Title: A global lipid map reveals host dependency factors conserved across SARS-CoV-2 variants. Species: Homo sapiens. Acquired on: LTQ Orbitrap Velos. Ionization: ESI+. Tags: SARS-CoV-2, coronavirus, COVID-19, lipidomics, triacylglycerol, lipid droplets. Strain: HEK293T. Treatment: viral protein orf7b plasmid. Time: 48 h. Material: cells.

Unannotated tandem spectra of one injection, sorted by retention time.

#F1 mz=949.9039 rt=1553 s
strong (>30%): 605.5780 890.6909 399.3222
medium (5-30%): 766.6886 889.9019

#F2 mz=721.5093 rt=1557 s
strong (>30%): 397.3689 703.7250 184.0595 702.6662 704.4423 595.3537
medium (5-30%): 437.3642 661.4616 366.4147 463.4196 623.7530 577.5361 597.3705 470.3552

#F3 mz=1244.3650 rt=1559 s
strong (>30%): 1227.1421 1244.3689 1210.0725 1185.3048 1228.0925 1226.2393 896.9368 1159.8256 641.4764 1105.6477 903.6913 1163.8115 751.8616 1113.3013

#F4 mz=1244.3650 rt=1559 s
strong (>30%): 1225.9741 923.8993 896.8416 1227.0393 864.8250 1202.8795
medium (5-30%): 1227.9939 1224.9246 897.8925 1104.0577 975.7297 1184.6649 863.7922 1205.3823

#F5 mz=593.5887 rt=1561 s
strong (>30%): 281.1820 225.2698 319.3908
medium (5-30%): 155.1255 141.1675 113.1492 169.1682 575.5837 127.1346 325.1728 253.3064 295.2791 297.3398 197.0016

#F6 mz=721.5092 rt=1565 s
strong (>30%): 702.6070 184.0907 703.7056 397.3667 595.4456 437.2260 364.4163 661.6061
medium (5-30%): 663.5795 463.3134 465.1940 365.3783 647.2097 639.4657

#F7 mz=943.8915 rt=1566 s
strong (>30%): 875.9740 916.0427 925.9428 927.0076 607.6943 917.0781 605.6979 842.9608
medium (5-30%): 393.4781

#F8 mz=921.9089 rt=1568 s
strong (>30%): 369.3487 607.6155
medium (5-30%): 340.3219 268.3008 921.9147

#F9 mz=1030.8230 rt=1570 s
strong (>30%): 766.7537 504.4509 962.8276 949.0266 970.7966 972.1216 948.3906 847.8964
medium (5-30%): 748.7363 1011.9050 1013.7913 1012.8226 989.8473 984.9761

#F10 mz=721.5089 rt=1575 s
strong (>30%): 702.7846 703.8173 437.3531 184.0146 595.3635 660.7946 397.3284 639.3733 597.6325 653.2294
medium (5-30%): 663.0643 661.6982 469.3586 675.5598

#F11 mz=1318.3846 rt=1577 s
strong (>30%): 1187.1256 1011.9880 1260.1912
medium (5-30%): 1037.5983

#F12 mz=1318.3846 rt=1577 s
strong (>30%): 1300.0414 1179.2827 1186.8392 686.2380 1301.2266
medium (5-30%): 1079.7761 1267.1862 1067.3794

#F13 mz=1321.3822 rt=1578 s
strong (>30%): 1302.8112 1303.8506 1159.5958 1260.9576
medium (5-30%): 682.2551 1262.2998 683.0731

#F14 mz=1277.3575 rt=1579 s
strong (>30%): 355.0623 281.0608 429.1606 341.0719 1261.1224 430.1950
medium (5-30%): 1232.4495 505.1549 356.1212 342.2965 431.1527 577.2835 267.1100 1218.2667

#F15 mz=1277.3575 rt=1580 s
strong (>30%): 355.1420 429.1851 356.0340 503.2180 430.1607 1259.9542 280.9946
medium (5-30%): 341.0271 1242.2423 342.0504 1224.2687 1219.1077 1209.4036 326.9903

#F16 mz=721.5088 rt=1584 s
strong (>30%): 184.0603 703.6145 702.6769 663.4971 639.3133 597.5375 366.3404 581.5827 595.4208
medium (5-30%): 185.0602 636.3693 364.3265 685.8235 623.9087

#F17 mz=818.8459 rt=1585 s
strong (>30%): 551.6438 268.3149 552.2983
medium (5-30%): 605.6201

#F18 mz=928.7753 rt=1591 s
strong (>30%): 910.7274
medium (5-30%): 643.5742 911.7906 644.6557 690.6627 672.6234 796.6138 868.6573 671.5555 645.7535 646.6693 617.6368 323.2348 496.4215

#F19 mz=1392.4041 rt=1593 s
strong (>30%): 1375.2061 1375.9968 1311.0057 1225.9386 1136.7651 1050.0231 918.8486 1334.0365
medium (5-30%): 787.4907 1139.5576 1336.9401

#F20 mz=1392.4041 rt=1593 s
strong (>30%): 1374.3390 781.7213 1290.4659 1008.0543 1333.6842
medium (5-30%): 1261.2368 1376.5713 521.5858 1334.4840 1292.2515 620.4822 1330.5552 1259.9822 1336.9437

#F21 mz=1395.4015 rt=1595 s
strong (>30%): 1377.2971 1275.3876 873.3999
medium (5-30%): 987.7809 1391.2954 1343.7175 677.7163

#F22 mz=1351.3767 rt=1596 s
strong (>30%): 1334.1150 1260.9556 1221.0179 1080.0436 1290.0205 1335.0894
medium (5-30%): 1270.0575 903.7986 1268.6132 1004.0196 820.0205 1304.2153 1330.7111 951.7734

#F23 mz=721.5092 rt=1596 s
strong (>30%): 184.0672 703.9039 364.4407 661.5658 663.6760 702.7115 366.4286 581.6328 595.4785
medium (5-30%): 397.3857 662.9531 632.2516 437.2872 491.3694

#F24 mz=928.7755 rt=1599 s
strong (>30%): 928.7771
medium (5-30%): 910.7222 911.8041 664.6351 643.6304 645.6144 644.6110 646.5887 522.3686 627.6106
weak (<5%): 868.7324 504.4016 672.6520 671.7709

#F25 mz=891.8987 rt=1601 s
strong (>30%): 341.3537 605.6001
medium (5-30%): 338.3065 268.3008

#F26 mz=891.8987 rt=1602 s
strong (>30%): 606.1846 605.5494
medium (5-30%): 268.3005

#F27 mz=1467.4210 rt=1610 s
strong (>30%): 875.6887 863.3649 1417.2817 1424.1565 878.7804 1437.1199 1153.0128 874.5336 1429.3820
medium (5-30%): 1186.7804 369.3828 435.2513 1448.7716 1170.1844

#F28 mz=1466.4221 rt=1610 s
strong (>30%): 1394.4771 873.4938 1405.1268 863.6134 1450.9612 845.7896 1406.7604 877.7502 1409.3167
medium (5-30%): 1436.2395 1428.2067 965.9462
weak (<5%): 1422.3191

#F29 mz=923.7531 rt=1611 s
strong (>30%): 864.8616 905.6947 865.8245 595.5618 863.6504
medium (5-30%): 671.7700 541.5463 906.7952 667.6420 805.6274 841.5806 608.5521 639.8950 783.8315

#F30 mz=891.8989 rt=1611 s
strong (>30%): 341.3538 605.6003
medium (5-30%): 338.3067 268.3009
weak (<5%): 891.9011

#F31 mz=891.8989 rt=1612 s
strong (>30%): 341.6523 605.6956 606.3069
weak (<5%): 268.3196

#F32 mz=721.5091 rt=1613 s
strong (>30%): 702.7313 703.5869 184.0740 639.2938 661.6225 366.4519 364.4035 365.4200 623.6265 663.4553 597.6477 185.1257 381.4125 675.4207

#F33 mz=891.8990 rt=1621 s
strong (>30%): 341.3541 605.6010
medium (5-30%): 338.3071 268.3013
weak (<5%): 891.9013

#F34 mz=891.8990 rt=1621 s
strong (>30%): 605.6921 606.3086

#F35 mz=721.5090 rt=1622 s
strong (>30%): 703.6624 184.0666 663.4051 702.5715 638.9103 397.2975
medium (5-30%): 352.3746 661.5757 660.5820 595.3765 367.3257 365.3458 437.2348 366.3829

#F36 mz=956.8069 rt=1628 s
strong (>30%): 657.5707 718.7038 938.9360 658.6561 700.6893 478.3252
medium (5-30%): 910.6939 671.5228 937.9435 496.4628 673.6445 683.6909 589.4966 672.5590

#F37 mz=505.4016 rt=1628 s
strong (>30%): 252.9050 487.5200 488.4004 445.3127 486.8019
medium (5-30%): 447.3479 423.1271 354.9390 463.0386 420.0684 496.9419 329.2887 379.4165 469.5609

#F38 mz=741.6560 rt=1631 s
strong (>30%): 723.8144 682.4594
medium (5-30%): 600.7003 699.6609 681.3308 468.5382 524.1990 683.4818 538.5980 722.8229 496.5093 440.6561 621.6684 384.4425

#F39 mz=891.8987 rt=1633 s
strong (>30%): 341.3540 605.6006
medium (5-30%): 338.3069 268.3010
weak (<5%): 891.8988

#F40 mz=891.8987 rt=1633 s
strong (>30%): 341.6591 605.7452 606.3678
weak (<5%): 268.3148

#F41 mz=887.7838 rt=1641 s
strong (>30%): 184.0739
medium (5-30%): 768.9879 201.8520 481.2428 633.5381 296.7820 631.5331 296.7466 227.8756 454.0812 310.1114 424.4452 344.7517 122.1127

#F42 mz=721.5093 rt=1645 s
strong (>30%): 382.4155 660.9224 184.1759 703.7473 702.8021 597.7903 663.6918 464.4822
medium (5-30%): 661.6998 662.9609 437.3918 719.7090 351.4050 646.9160

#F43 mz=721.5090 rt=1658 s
strong (>30%): 184.0128 703.7510 397.3197 382.3192 661.7257 437.2659 660.9708 663.5179 365.3220
medium (5-30%): 465.3389 338.3810 639.0158 702.8071 372.3002

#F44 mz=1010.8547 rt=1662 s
strong (>30%): 746.7542 504.4330 950.8829
medium (5-30%): 951.8963 728.6912 827.8787 953.1351 993.1493 522.4628 643.6783 992.1072 672.5070 923.1610 727.7136

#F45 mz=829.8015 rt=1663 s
strong (>30%): 570.5501 523.4747
medium (5-30%): 225.2224 272.2979 95.0860
weak (<5%): 109.1017

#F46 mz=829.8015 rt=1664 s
strong (>30%): 523.8359 570.5244 571.2838
medium (5-30%): 812.7433

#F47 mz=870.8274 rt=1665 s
strong (>30%): 853.0638 311.1241 247.2862 614.6202 585.6259 824.8915 576.6605 812.7024 625.6049
medium (5-30%): 810.7398 837.5286 716.5396 830.0812 541.4977

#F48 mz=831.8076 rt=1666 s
strong (>30%): 571.5822 572.5736 570.5897
medium (5-30%): 524.5160 525.4976 523.5127 814.8181 813.8478

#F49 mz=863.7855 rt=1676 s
strong (>30%): 564.5958 563.6155 592.6110 576.5824
medium (5-30%): 604.6376 846.8026 590.6155 578.5934 591.6424 575.5859 603.6038 577.6298 589.6147 550.5610

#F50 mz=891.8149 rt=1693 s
strong (>30%): 341.3539 605.6002
medium (5-30%): 338.3068 268.3010

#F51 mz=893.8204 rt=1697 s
strong (>30%): 341.3286 606.6362 607.6344 342.3650 605.6693
medium (5-30%): 268.3123 343.3105 594.6661 593.7616
weak (<5%): 637.5240

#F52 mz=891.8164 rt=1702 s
strong (>30%): 592.5797 604.6117 591.5978 605.6487
medium (5-30%): 603.6473 341.3772 874.7744 578.6488 618.6077 577.5560

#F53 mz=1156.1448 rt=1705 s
strong (>30%): 605.6819 606.3062
medium (5-30%): 338.3893 1138.2434

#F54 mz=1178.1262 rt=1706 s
strong (>30%): 1161.4277 1160.3983 841.0574 1162.5020
medium (5-30%): 842.0898

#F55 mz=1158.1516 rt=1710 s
strong (>30%): 606.6039 605.6008 607.6070
medium (5-30%): 338.3068 339.3100 268.3011
weak (<5%): 1158.1514 269.3044

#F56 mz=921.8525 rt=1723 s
strong (>30%): 607.4710 639.6429 573.5551 317.3940 651.7787 601.6279
medium (5-30%): 635.8766 665.7042 625.6262 529.5251 632.6589 836.6066 563.6140 641.6313

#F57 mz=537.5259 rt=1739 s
strong (>30%): 281.2519 297.3090 225.1147
medium (5-30%): 169.1582 141.1325 155.2013 99.0486 183.1562 127.1403 282.2154 309.3018 519.5635 520.2436
weak (<5%): 211.2511

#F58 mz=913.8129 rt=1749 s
strong (>30%): 628.6733 629.6573 630.6561 627.6801 656.6951
medium (5-30%): 631.6405 600.6364 657.6992 601.6446 602.6479 606.6912 607.6844 655.7054 599.6105

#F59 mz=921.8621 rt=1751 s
strong (>30%): 921.8707
medium (5-30%): 606.6408 620.5977 594.6209 622.3605 607.6458 634.7500 566.7307 904.0291 619.9363 633.7673 639.6926 665.7148 593.7580

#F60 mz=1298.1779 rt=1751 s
strong (>30%): 425.0471 697.4120 193.9546 891.4169 214.8219 571.6399 647.8667 325.2810 113.0348 149.8456 464.4618 444.0246 560.6583 221.9118

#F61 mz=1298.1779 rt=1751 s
strong (>30%): 1279.1351 1280.0332 1282.1239 1267.6787 1045.8102
medium (5-30%): 1281.0695 1044.8622 857.7995 1251.3824 1074.3271 1061.9713 1249.9410 1144.2329 1240.0720

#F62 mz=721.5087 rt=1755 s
strong (>30%): 721.5167
medium (5-30%): 661.5031 703.7919 663.6862 702.9289 184.0364 397.3431 597.5628 636.5316 489.1494 704.6724
weak (<5%): 685.8932 353.4022 605.2576

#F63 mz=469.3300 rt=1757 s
strong (>30%): 329.1584
medium (5-30%): 411.2908 387.1985 409.0205
weak (<5%): 171.0279

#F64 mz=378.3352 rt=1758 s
strong (>30%): 360.3624 320.1965 378.3332 359.3556 336.3787 361.2372
medium (5-30%): 319.1976 293.2355 368.8706 318.1535 301.3055 334.2411 241.9699 321.0204

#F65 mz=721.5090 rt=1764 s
strong (>30%): 703.6499 661.4373 702.7644 397.3326 184.1243 639.4598 663.6144
medium (5-30%): 662.9094 291.3013 650.3650 553.5283 547.7181 636.6179 653.1843

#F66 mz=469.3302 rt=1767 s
strong (>30%): 329.2171
medium (5-30%): 411.3381 452.4188 387.1188 451.5009 409.3466
weak (<5%): 408.4333

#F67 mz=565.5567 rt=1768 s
strong (>30%): 309.3210 281.2817 291.3116 183.1920 169.1157 253.2813
medium (5-30%): 141.1232 239.2252 127.1416 113.0309 325.3478 197.1471 548.4657 123.1128

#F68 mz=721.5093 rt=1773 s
strong (>30%): 702.8450 703.8813 663.5355 580.6174 397.3827 184.1741 639.3541 661.5475 464.3752 597.4987
medium (5-30%): 465.3950 533.4581 401.3439 579.5841

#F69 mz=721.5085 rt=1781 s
strong (>30%): 703.7368 702.6636 677.5972 663.5386 661.6572 183.9953 597.5538 635.6533 639.5140 437.2250 713.0822 397.3771 660.9993 685.5195

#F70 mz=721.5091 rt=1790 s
strong (>30%): 703.5220 663.3706 397.3260 702.6710 184.0333 661.6346 639.0180 704.7724 338.3063 597.4814
medium (5-30%): 635.4318 492.4175 653.4863 577.4267

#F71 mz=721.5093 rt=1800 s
strong (>30%): 663.4631 703.7302 184.0834 639.2350 702.6458 397.4194 636.4019 662.8267 579.4728 661.5735
medium (5-30%): 581.4249 356.6552 366.3311 619.5466

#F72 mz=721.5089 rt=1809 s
strong (>30%): 639.1987 702.8601 183.9933 397.4019 661.6180 663.4942 653.1625 703.6907 679.9206
medium (5-30%): 575.0508 581.2288 660.9963 677.7577 512.8134

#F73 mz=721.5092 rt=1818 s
strong (>30%): 639.3839 663.4661 703.6656 653.3008 661.1454 397.3630 184.0273
medium (5-30%): 312.3441 449.2894 691.0563 437.2662 350.1874 588.6060 702.7188

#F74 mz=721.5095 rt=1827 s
strong (>30%): 703.7236 661.2955 639.3477 397.3784 653.3431 437.3061 663.3891 184.1487
medium (5-30%): 601.5044 579.2932 577.6218 691.0675 597.6645 553.7728

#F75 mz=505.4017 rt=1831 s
strong (>30%): 487.2396 445.3076 497.0645 437.1029 447.2705 488.1440
medium (5-30%): 423.3723 253.0363 420.9025 361.2120 225.0766 467.2880 420.2420 387.2605

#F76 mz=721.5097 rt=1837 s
strong (>30%): 639.3370 663.3946 702.9249 397.1793 183.8990 636.0786
medium (5-30%): 365.3792 557.3990 703.6788 464.8915 653.0751 615.3062 661.6008 551.1543

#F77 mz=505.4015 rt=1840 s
strong (>30%): 488.4489 445.4236 487.3724 436.9795 447.1624 423.2054 253.0438 420.3862 497.0384 459.3836 355.1670 433.2708 418.3292
medium (5-30%): 486.3703

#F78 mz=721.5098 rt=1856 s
strong (>30%): 661.4066 702.6543 663.4829 653.2097 597.6063 397.2905 639.1521 636.3398 703.6853 184.1349
medium (5-30%): 637.8879 581.1650 686.8575 617.7961

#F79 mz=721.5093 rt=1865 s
strong (>30%): 703.7245 639.1352 663.4564 184.1158 653.3295 661.6913 702.9739 580.9357 437.2747 365.4531 397.4149
medium (5-30%): 575.5416 636.5204 664.2020

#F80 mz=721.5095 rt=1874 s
strong (>30%): 703.9716 397.3456 638.8896 653.1784 661.5107 579.0490 366.4312 662.8725 663.6154 580.9353 677.4850 571.1957 702.8027 597.6792

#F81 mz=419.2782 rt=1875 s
strong (>30%): 268.9821 254.9068
medium (5-30%): 401.2906 275.1356 337.1875 293.1994 149.0902 359.1427 127.0731 402.4136
weak (<5%): 301.3416

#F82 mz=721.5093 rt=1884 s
strong (>30%): 397.3265 639.1882 663.4210 703.6691 597.5731 661.4426 184.0044 639.7889 584.9169
medium (5-30%): 571.3271 702.6198 647.6536 581.3890 455.2620

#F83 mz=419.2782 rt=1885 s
strong (>30%): 269.0220 254.9555
medium (5-30%): 275.2022 337.2738 401.3252 149.0972 363.0818 350.9869 127.0974 293.1711 301.3552 361.1872
weak (<5%): 267.7797 358.9509

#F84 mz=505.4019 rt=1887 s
strong (>30%): 423.1663 445.2561 487.5667 486.8698 488.5428 447.3402 446.4947 496.7617
medium (5-30%): 438.1837 355.0341 402.3855 463.5217 437.1778 364.9575

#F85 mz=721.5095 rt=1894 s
strong (>30%): 397.3860 663.4573 639.1628 702.9000 653.2044 595.4869 677.1864 571.1747 661.4611 365.1758 703.7712 605.5212
medium (5-30%): 577.5123 603.0225

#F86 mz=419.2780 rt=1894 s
strong (>30%): 269.0258 254.9932
medium (5-30%): 275.1183 336.8066 337.4135 350.9718 149.1073 361.2471
weak (<5%): 363.3755 187.0326 247.2757

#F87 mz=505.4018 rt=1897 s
strong (>30%): 487.3547 488.4912 437.1989 423.1745
medium (5-30%): 447.2177 341.1331 371.0582 445.3386 375.1325 449.5319 355.1497 365.2205 417.4354 422.3851

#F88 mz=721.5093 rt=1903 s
strong (>30%): 638.9142 702.6636 661.2457 465.2827 636.2432 703.6530 663.2678 397.4032 639.6092 437.1759 653.2330 557.2291 573.9026
medium (5-30%): 685.5682

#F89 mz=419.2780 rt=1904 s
strong (>30%): 269.0345 254.9865
medium (5-30%): 336.8894 275.2729 351.1258 293.1763 359.2942 149.0603
weak (<5%): 361.3321

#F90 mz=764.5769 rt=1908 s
strong (>30%): 746.6495 745.6970
medium (5-30%): 696.0867 681.2047 663.5474 684.6937 682.1544 705.7768 679.3115 706.5545 747.5978 623.6362 628.2206 703.8193

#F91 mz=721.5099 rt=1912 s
strong (>30%): 639.1842 661.3496 663.5324 652.9667 597.7000 704.6268 397.3121 540.6482 441.2161 703.6282 571.3662
medium (5-30%): 437.3234 636.5701 605.0715
